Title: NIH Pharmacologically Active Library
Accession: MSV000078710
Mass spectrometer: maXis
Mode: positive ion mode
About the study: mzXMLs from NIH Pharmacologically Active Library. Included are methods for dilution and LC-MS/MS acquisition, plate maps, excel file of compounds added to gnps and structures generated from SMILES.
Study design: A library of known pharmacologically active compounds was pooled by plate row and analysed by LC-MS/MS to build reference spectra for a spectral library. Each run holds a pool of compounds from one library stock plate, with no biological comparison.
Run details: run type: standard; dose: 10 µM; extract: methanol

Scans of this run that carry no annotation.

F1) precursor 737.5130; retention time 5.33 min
m/z (Th)	height
80.9588	74
135.0082	88
182.1294	98
229.0177	65
247.9941	86
272.8793	77
291.1630	81
292.8976	74
294.9175	86
327.9571	72
337.0370	84
367.8363	79
377.9130	79
395.3977	70
398.4231	84
408.8351	81
433.2627	70
541.3476	100
595.6144	95
614.3188	79
712.4806	84
731.8201	70

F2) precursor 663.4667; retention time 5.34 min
m/z (Th)	height
147.1177	22
201.0354	20
251.0470	34
302.1942	22
327.0709	20
383.1389	61
384.1328	23
428.2356	22
437.2447	29
438.1937	21
439.1982	55
457.9303	24
495.2599	100
496.2724	45
496.8154	22
499.2894	23
518.0745	22
551.3346	24
552.0694	24
552.3406	38
592.1998	26
607.4026	26

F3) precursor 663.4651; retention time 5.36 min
m/z (Th)	height
146.9827	31
147.1130	30
233.0504	26
250.1742	45
294.9450	32
327.0827	28
350.9941	36
375.7728	28
383.1402	27
397.1770	34
433.9924	32
437.1849	33
439.2054	100
476.9535	28
496.2749	32
506.1396	31
551.3353	37
552.3249	29
553.3378	26
569.4082	31
607.3941	44
608.4022	28

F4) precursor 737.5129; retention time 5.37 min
m/z (Th)	height
186.0371	5
246.9487	6
303.0325	5
303.1191	7
309.0980	5
322.1803	7
353.8377	5
365.2267	5
370.8893	5
379.1953	6
386.0784	6
409.4558	8
413.8614	6
421.2224	5
484.9413	6
538.2595	6
590.5842	5
666.4164	6
672.1523	5
682.4910	5
707.1897	6
737.5044	100

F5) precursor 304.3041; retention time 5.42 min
m/z (Th)	height
91.0544	99
110.9801	22
112.9449	26
132.9856	30
134.1103	23
137.0814	24
138.0852	30
139.0974	31
146.1082	28
182.1082	31
185.0692	23
186.9911	23
196.9731	34
212.2394	100
213.2468	50
222.9693	27
223.8906	28
224.9633	25
234.0269	25
239.9678	23
288.1352	24
304.3009	59

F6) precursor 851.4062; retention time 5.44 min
m/z (Th)	height
136.0742	43
230.0765	38
245.9458	30
275.0869	33
336.8695	43
337.1180	45
372.8236	31
437.1952	100
452.6989	32
463.1461	34
467.1639	33
523.9675	56
531.9934	39
542.8174	35
580.7152	34
605.1590	31
619.7282	41
676.0381	36
807.9799	50
807.9982	53
809.0018	45
810.0120	32

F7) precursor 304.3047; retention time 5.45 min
m/z (Th)	height
64.9026	24
91.0565	82
100.1158	24
105.0767	25
130.0639	22
139.1701	28
140.9461	22
146.0865	25
147.1106	22
158.1040	25
185.9094	33
208.9428	22
212.2377	100
213.2435	26
214.2495	23
222.9712	23
239.9400	29
240.0849	27
246.9017	26
268.1364	26
302.2187	24
302.6825	27

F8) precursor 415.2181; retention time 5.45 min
m/z (Th)	height
87.9890	33
91.0675	29
95.0497	25
105.0698	29
107.0835	30
109.1010	32
113.0612	29
117.0705	26
119.0844	100
120.0891	31
123.0773	30
133.0669	99
134.0687	54
175.0102	26
189.0241	26
217.1198	37
260.9180	32
311.2184	24
320.2539	32
321.2734	25
398.2487	27
413.3188	29

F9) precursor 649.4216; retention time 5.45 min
m/z (Th)	height
171.0076	19
186.9965	25
319.0725	17
320.1898	24
336.9351	16
337.1068	15
347.1975	25
358.8419	21
410.0357	16
416.9115	21
437.1619	14
438.2114	17
485.1909	15
505.2804	24
518.6595	17
533.3483	23
545.3578	14
556.4041	20
565.0995	18
603.4149	20
614.3934	16
649.4136	100

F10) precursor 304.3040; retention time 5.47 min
m/z (Th)	height
91.0517	21
92.0448	22
117.0683	20
123.0077	23
142.9497	18
143.0306	21
147.1009	19
148.0874	20
165.0864	23
168.9290	19
171.0257	22
174.1265	19
193.9649	28
198.1422	20
204.1402	27
210.9324	19
212.2380	100
212.8619	19
213.2251	24
244.1105	15
261.1236	31
274.8325	15

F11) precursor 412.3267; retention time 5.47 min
m/z (Th)	height
69.9816	12
103.0545	19
105.0677	17
107.0835	10
113.0595	21
119.0852	13
123.0845	11
132.9625	14
133.0658	100
134.0698	21
144.9316	11
151.0765	11
175.0022	10
220.1390	11
230.9737	10
249.1646	10
300.1909	9
302.1527	10
320.2639	25
331.1258	10
358.1934	11
408.3646	9

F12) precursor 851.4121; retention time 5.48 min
m/z (Th)	height
149.1064	9
285.7311	8
323.1530	7
333.1861	7
415.3035	8
417.8627	8
418.4121	8
426.1871	7
433.2918	9
434.2825	8
437.1919	100
438.1967	26
439.2017	26
444.9737	9
452.8296	9
471.9591	9
493.7195	7
571.7232	8
587.9166	7
655.9907	9
807.9919	18
809.0766	9

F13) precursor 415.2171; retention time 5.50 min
m/z (Th)	height
105.0696	39
119.0867	50
133.0106	21
133.0347	21
133.0660	100
145.1065	26
147.1177	17
151.0618	23
217.0081	21
231.0366	19
271.0446	18
293.1497	21
300.1977	21
302.8069	29
317.1354	27
319.0616	19
333.1133	19
336.1607	20
355.7453	19
356.9626	23
400.2527	24
412.3295	29

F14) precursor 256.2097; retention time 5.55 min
m/z (Th)	height
63.8837	38
155.0708	31
156.0824	35
158.0993	39
167.9194	32
169.0872	38
170.0933	38
170.9818	28
171.1030	100
172.1157	28
180.9071	40
180.9714	38
184.0095	32
184.1139	53
185.1132	29
186.0128	32
194.7866	28
202.1578	38
220.1217	28
227.1486	29
234.9414	29
254.1822	32

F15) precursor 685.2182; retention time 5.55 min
m/z (Th)	height
181.8238	44
181.8882	36
210.9618	38
269.8832	32
298.0250	32
299.0581	38
353.1382	38
354.1021	83
355.0977	40
356.0954	100
363.1874	39
372.1094	80
433.1602	49
437.1667	41
437.1958	38
442.1243	34
451.8739	34
496.1469	38
539.8680	35
582.0642	33
621.4095	38
625.6438	32

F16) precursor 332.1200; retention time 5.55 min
m/z (Th)	height
98.9999	52
109.1012	51
111.0829	53
123.0406	56
127.0143	43
143.0166	44
149.1407	60
154.0128	100
158.1994	70
192.0215	44
212.0878	43
220.0597	54
230.0360	66
232.0442	67
234.0484	62
248.0542	52
274.0516	38
275.9859	44
276.0486	54
287.2139	47
312.2308	41
330.2180	37

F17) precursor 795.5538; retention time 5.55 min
m/z (Th)	height
154.9965	70
272.9293	77
283.1223	79
320.9243	81
338.8269	66
358.8687	85
385.1993	66
404.7857	85
407.1678	68
409.1944	98
413.1575	100
420.1287	74
426.2003	68
439.1997	87
490.7840	77
545.8082	85
595.1205	77
596.0288	66
709.3461	64
741.7350	72
755.4192	66
793.6578	70

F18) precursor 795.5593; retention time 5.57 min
m/z (Th)	height
78.0117	98
183.8852	94
271.0679	77
386.2113	77
415.2553	77
465.3245	72
483.0585	72
493.7997	100
533.6702	85
546.1797	100
550.7943	77
558.7448	77
579.7563	72
582.3614	70
591.3969	100
601.7024	72
621.5032	92
644.9562	81
657.0930	81
668.0306	72
685.9582	77
781.1304	72

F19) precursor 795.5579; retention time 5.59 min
m/z (Th)	height
180.0620	83
181.0568	70
241.0449	89
343.1485	81
406.2842	70
431.8144	74
439.6748	83
498.7520	74
522.0874	83
542.8635	79
552.8887	72
640.2941	100
644.4961	89
650.9341	72
695.9555	85
731.5247	72
732.5533	79
745.7560	89
756.4086	87
756.4907	74
791.8131	77
793.5950	70

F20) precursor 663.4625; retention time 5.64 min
m/z (Th)	height
157.0222	18
267.0846	23
270.9693	19
307.1063	20
327.0809	48
334.3059	20
376.2821	22
383.1396	42
384.1367	20
405.9710	18
427.8693	23
439.2021	100
445.9071	19
459.2816	19
494.7283	22
495.2651	74
496.2687	43
551.3323	48
553.3422	22
607.4048	20
608.3921	21
634.9011	22

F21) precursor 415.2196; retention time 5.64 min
m/z (Th)	height
103.0545	24
105.0685	15
116.0669	14
117.0403	24
124.0452	16
125.1693	18
132.9739	17
133.0638	100
160.9924	17
185.0885	19
209.1584	15
216.2027	19
225.1369	23
226.1893	23
254.0008	15
299.2054	16
305.0380	16
318.2906	22
332.8810	18
356.0082	19
373.1883	18
413.2699	19

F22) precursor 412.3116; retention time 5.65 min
m/z (Th)	height
80.9517	23
105.0728	20
119.0339	19
119.0839	16
133.0633	100
140.9578	15
143.1068	21
144.0631	18
146.0671	17
168.0120	17
175.0759	18
183.1219	26
225.1548	19
247.8907	21
287.0244	21
301.1295	16
303.0529	20
326.2402	18
333.8949	24
341.3351	16
344.1371	18
398.2008	19

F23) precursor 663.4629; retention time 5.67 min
m/z (Th)	height
51.0633	17
133.0705	16
167.1104	21
215.1243	19
249.0549	16
285.8659	20
327.0779	21
371.2610	16
383.1395	76
384.1488	34
385.1325	21
421.0344	19
424.4431	16
439.2009	28
495.2621	100
496.2719	42
512.0316	16
523.7623	16
551.3297	37
552.3167	17
609.3896	16
661.9178	17

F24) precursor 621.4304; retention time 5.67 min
m/z (Th)	height
98.9820	48
130.8846	61
174.9207	65
181.0783	42
192.0048	75
226.9504	48
233.0914	100
235.0998	48
260.8795	66
271.0089	62
289.1669	56
290.1657	45
336.8256	44
353.1416	44
357.2301	45
376.9738	60
377.2212	79
415.9653	58
418.7912	45
433.1265	53
442.9696	43
451.7888	51

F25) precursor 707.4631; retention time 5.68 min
m/z (Th)	height
236.1599	37
244.1356	30
289.1597	30
307.1589	44
311.0535	29
311.1307	35
374.1466	32
382.8899	30
383.1392	27
393.2995	33
423.1197	31
437.2078	33
438.3225	100
439.3202	27
470.8576	30
491.3348	33
495.2646	49
563.3693	31
608.3700	29
651.3760	27
661.4555	44
661.4683	28

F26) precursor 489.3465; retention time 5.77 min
m/z (Th)	height
177.7991	67
204.9317	98
208.8911	68
225.1222	46
247.9474	51
248.0508	91
254.9123	61
271.1367	75
302.0009	46
306.1969	67
314.8596	67
368.8987	65
374.8053	33
394.9986	53
401.1775	91
410.1527	72
419.1821	63
426.9521	100
428.8460	65
436.1847	67
487.3021	42
489.3455	89

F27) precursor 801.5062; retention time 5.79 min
m/z (Th)	height
63.0355	24
165.9702	19
171.0598	19
177.0622	15
216.0977	22
255.0206	23
270.7929	15
371.1617	18
391.1911	15
409.1943	22
410.8789	20
520.7428	16
573.7868	17
587.7778	20
654.1226	15
685.4688	23
697.9319	17
729.4170	20
767.9593	16
782.4332	17
792.4807	17
801.4946	100

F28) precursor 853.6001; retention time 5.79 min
m/z (Th)	height
132.9857	68
257.0109	75
278.8532	59
308.9092	90
399.8356	63
407.1826	97
408.1884	73
426.8045	78
441.3880	71
450.7703	100
471.8692	73
478.9252	59
525.9515	64
540.8812	61
556.1513	76
564.3765	85
595.9996	64
685.4349	63
808.0312	58
818.0760	59
828.1142	80
851.5422	61

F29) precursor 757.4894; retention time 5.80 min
m/z (Th)	height
107.9711	100
185.0829	87
202.8743	87
230.1159	67
233.1206	75
233.9205	79
308.8568	90
327.9326	69
350.8791	73
354.2349	67
372.1747	83
380.0331	69
388.1266	67
391.1871	90
407.1557	90
408.2085	77
471.7050	83
491.2029	73
493.2739	71
494.2734	88
527.3720	83
624.7927	65

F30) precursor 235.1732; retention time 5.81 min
m/z (Th)	height
95.0498	13
96.0518	15
101.9685	17
105.0708	16
107.0500	16
108.0518	13
116.0586	19
117.0707	14
119.0364	18
121.0644	13
144.0873	16
149.0970	14
157.0175	16
163.0743	35
178.8304	20
179.1068	100
180.1117	17
181.1240	20
197.8678	14
211.0456	15
220.1365	14
235.1698	36
